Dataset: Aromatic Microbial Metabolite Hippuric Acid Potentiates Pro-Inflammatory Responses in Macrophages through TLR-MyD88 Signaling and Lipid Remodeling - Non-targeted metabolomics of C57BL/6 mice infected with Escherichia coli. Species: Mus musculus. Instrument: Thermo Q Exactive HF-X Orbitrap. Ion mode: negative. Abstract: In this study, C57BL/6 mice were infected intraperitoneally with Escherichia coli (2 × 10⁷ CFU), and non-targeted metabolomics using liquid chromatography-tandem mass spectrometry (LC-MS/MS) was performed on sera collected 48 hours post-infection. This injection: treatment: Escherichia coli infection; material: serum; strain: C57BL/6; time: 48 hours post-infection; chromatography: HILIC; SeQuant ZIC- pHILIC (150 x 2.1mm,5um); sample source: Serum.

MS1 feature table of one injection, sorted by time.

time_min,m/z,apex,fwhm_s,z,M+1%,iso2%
2.61,169.1234,2.8e5,26,-,-,-
2.63,129.0920,1.4e6,298,-,-,-
2.63,269.2487,9.3e5,32,1,29,-
2.63,213.0153,6.7e5,29,-,-,-
2.63,533.0213,6.0e5,27,-,-,-
2.63,142.0999,6.0e5,21,-,-,-
2.63,277.1810,5.4e5,36,-,-,-
2.63,197.1547,4.2e5,35,-,-,-
2.63,226.1896,3.9e5,23,-,-,-
2.63,141.0113,2.9e5,15,-,-,-
2.63,153.9816,2.8e5,12,-,-,-
2.63,207.1026,2.3e5,45,-,-,-
2.63,221.1548,2.2e5,29,-,-,-
2.63,172.1424,2.2e5,37,-,-,-
2.65,117.0709,9.0e5,20,-,-,-
2.65,75.0148,7.9e5,7,-,-,-
2.65,311.1687,6.7e5,48,-,-,-
2.65,133.0506,6.4e5,28,-,-,-
2.65,255.2416,4.3e5,10,-,-,-
2.65,484.2597,3.9e5,10,-,-,-
2.65,555.3140,2.6e5,22,-,-,-
2.65,332.1272,2.3e5,12,-,-,-
2.65,447.2885,2.1e5,8,-,-,-
2.67,169.0176,1.3e6,13,-,-,-
2.67,75.0130,8.3e5,6,-,-,-
2.67,239.1402,8.2e5,83,-,-,-
2.67,248.0802,5.3e5,16,-,-,-
2.67,293.1760,3.5e5,28,-,-,-
2.67,157.0506,2.8e5,34,-,-,-
2.67,238.1087,2.4e5,22,-,-,-
2.67,116.0798,2.3e5,13,-,-,-
2.67,134.8946,2.2e5,8,-,-,-
2.69,481.2365,2.4e6,35,1,34,-
2.69,206.0823,8.3e5,30,-,-,-
2.69,453.2821,4.7e5,11,-,-,-
2.69,115.0037,4.5e5,9,-,-,-
2.69,239.0598,4.4e5,28,-,-,-
2.69,630.3322,4.3e5,16,-,-,-
2.69,190.0544,4.2e5,10,-,-,-
2.69,620.2931,3.9e5,20,-,-,-
2.69,435.2434,3.7e5,12,-,-,-
2.69,540.3104,3.4e5,12,-,-,-
2.69,116.9285,3.4e5,18,-,-,-
2.69,493.3135,3.2e5,10,-,-,-
2.69,283.1916,3.1e5,21,-,-,-
2.69,377.2700,2.9e5,21,-,-,-
2.69,148.0697,2.4e5,9,-,-,-
2.69,504.3103,2.2e5,9,-,-,-
2.70,477.2821,8.3e5,30,-,-,-
2.70,156.0666,7.0e5,11,-,-,-
2.70,130.9441,6.4e5,10,-,-,-
2.70,498.2633,5.2e5,27,-,-,-
2.70,508.2596,4.8e5,11,-,-,-
2.70,496.2813,4.7e5,29,-,-,-
2.70,130.0873,3.9e5,16,-,-,-
2.70,821.5755,3.3e5,6,-,-,-
2.70,146.9084,2.9e5,7,-,-,-
2.72,143.1077,3.7e6,180,-,-,-
2.72,518.3257,2.8e6,30,1,34,-
2.72,463.2836,2.2e6,35,1,19,-
2.72,163.1128,1.4e6,59,-,-,-
2.72,154.0874,8.2e5,23,-,-,-
2.72,135.0451,6.2e5,27,-,-,-
2.72,542.3258,6.1e5,26,-,-,-
2.72,602.3110,5.1e5,23,-,-,-
2.72,98.0247,4.6e5,28,-,-,-
2.72,141.0921,4.2e5,31,-,-,-
2.72,578.3107,3.8e5,26,-,-,-
2.72,540.3313,2.8e5,15,-,-,-
2.72,536.2791,2.6e5,12,-,-,-
2.72,146.0247,2.3e5,45,-,-,-
2.74,172.0979,3.8e6,31,-,-,-
2.74,459.2522,3.6e6,31,1,36,-
2.74,464.2786,3.4e6,21,1,23,-
2.74,131.0713,3.0e6,23,-,-,-
2.74,115.0400,3.0e6,36,-,-,-
2.74,604.3267,2.8e6,34,1,32,-
2.74,101.0607,2.6e6,67,-,-,-
2.74,140.0813,2.0e6,4,-,-,-
2.74,514.2849,1.8e6,19,1,33,-
2.74,457.2365,1.7e6,34,-,-,-
2.74,522.3571,1.5e6,32,1,28,-
2.74,566.3260,1.0e6,20,1,30,-
2.74,158.0822,1.0e6,16,-,-,-
2.74,461.2686,9.7e5,38,-,-,-
2.74,480.3099,9.6e5,21,-,-,-
2.74,554.3107,9.3e5,17,-,-,-
2.74,152.9958,8.6e5,30,-,-,-
2.74,166.9937,8.1e5,64,-,-,-
2.74,520.3417,8.0e5,20,-,-,-
2.74,407.2208,7.5e5,19,-,-,-
2.74,507.2521,7.5e5,18,-,-,-
2.74,196.0252,7.1e5,18,-,-,-
2.74,325.1844,6.4e5,67,-,-,-
2.74,419.2573,5.6e5,22,-,-,-
2.74,178.0332,5.5e5,11,-,-,-
2.74,606.3429,5.4e5,29,1,46,-
2.74,102.0277,4.3e5,12,-,-,-
2.74,68.9957,4.1e5,19,-,-,-
2.74,125.0009,3.9e5,23,-,-,-
